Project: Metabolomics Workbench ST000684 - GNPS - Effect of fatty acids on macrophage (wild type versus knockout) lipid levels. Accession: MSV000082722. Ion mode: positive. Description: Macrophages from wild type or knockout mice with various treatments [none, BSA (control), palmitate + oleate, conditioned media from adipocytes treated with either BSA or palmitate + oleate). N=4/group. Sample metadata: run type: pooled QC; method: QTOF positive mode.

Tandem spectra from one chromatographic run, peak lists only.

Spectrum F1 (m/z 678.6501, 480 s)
59.063 (9), 184.077 (1), 287.236 (1), 291.236 (1), 357.361 (3), 361.277 (1), 535.324 (1), 563.510 (2), 563.547 (2), 602.562 (3), 602.622 (1), 618.197 (1), 620.602 (1), 643.582 (2), 643.627 (1), 660.586 (2), 661.453 (2), 661.488 (2), 661.576 (3), 661.629 (1), 676.371 (2), 678.646 (100)

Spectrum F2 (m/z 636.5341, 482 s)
264.268 (24), 278.276 (6), 278.313 (4), 282.272 (4), 287.233 (5), 296.295 (5), 337.267 (7), 339.290 (12), 341.098 (7), 521.456 (9), 521.483 (4), 577.542 (5), 587.546 (7), 588.605 (6), 600.603 (13), 601.513 (15), 601.586 (13), 603.528 (9), 618.620 (100), 619.540 (15), 619.578 (22), 619.628 (20)

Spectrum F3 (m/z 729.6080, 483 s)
59.062 (5), 264.271 (1), 313.282 (1), 339.292 (2), 455.362 (1), 456.339 (1), 456.388 (1), 551.513 (1), 552.511 (3), 588.597 (2), 610.563 (2), 610.595 (10), 628.603 (38), 644.522 (3), 664.399 (2), 669.443 (1), 694.468 (2), 694.589 (2), 711.578 (2), 712.470 (4), 712.565 (1), 729.606 (100)

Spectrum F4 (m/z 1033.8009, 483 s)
413.265 (36), 643.527 (100), 1033.802 (51)

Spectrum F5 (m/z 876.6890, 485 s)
184.073 (12), 185.075 (1), 735.630 (2), 817.595 (2), 817.708 (8), 818.699 (67), 838.690 (1), 876.684 (100)

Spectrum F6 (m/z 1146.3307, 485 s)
221.083 (1), 267.001 (1), 281.053 (3), 297.080 (1), 341.018 (3), 355.069 (11), 371.102 (11), 429.088 (9), 445.124 (8), 503.112 (4), 519.133 (1), 577.129 (1), 651.134 (1), 834.698 (1), 835.165 (2), 835.187 (1), 835.654 (1), 835.686 (2), 836.180 (3), 1095.295 (1), 1111.290 (8), 1146.329 (100)

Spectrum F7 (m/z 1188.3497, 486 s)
59.059 (1), 59.068 (2), 815.674 (5), 816.701 (4), 837.671 (10), 838.662 (1), 838.687 (1), 866.164 (1), 1171.612 (1), 1188.355 (100)

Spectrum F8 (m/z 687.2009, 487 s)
59.062 (3), 149.023 (7), 167.034 (3), 209.029 (3), 223.075 (3), 270.009 (3), 280.163 (7), 341.024 (3), 342.023 (3), 343.012 (4), 344.003 (3), 356.067 (6), 358.070 (3), 391.279 (9), 391.297 (3), 392.290 (14), 429.084 (3), 430.095 (7), 431.088 (8), 432.094 (9), 652.592 (4), 687.205 (100)

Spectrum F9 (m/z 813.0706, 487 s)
184.072 (100), 264.275 (2), 341.303 (4), 614.616 (3), 618.643 (4), 627.510 (6), 627.540 (8), 628.535 (48), 632.620 (6), 632.639 (4), 633.636 (8), 650.657 (6), 651.645 (10), 780.692 (4), 795.676 (10), 795.733 (6)

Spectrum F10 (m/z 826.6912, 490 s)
184.073 (24), 627.541 (2), 641.573 (3), 654.617 (13), 655.617 (3), 685.615 (8), 778.610 (26), 779.614 (7), 808.700 (5), 809.613 (2), 815.703 (100), 816.706 (33)

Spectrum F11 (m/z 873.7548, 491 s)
184.073 (16), 815.703 (100)

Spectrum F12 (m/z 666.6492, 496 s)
264.267 (2), 282.278 (3), 300.287 (2), 341.302 (2), 342.305 (3), 343.311 (2), 364.297 (3), 551.502 (100), 631.557 (8), 648.632 (14), 649.583 (5), 666.642 (75)
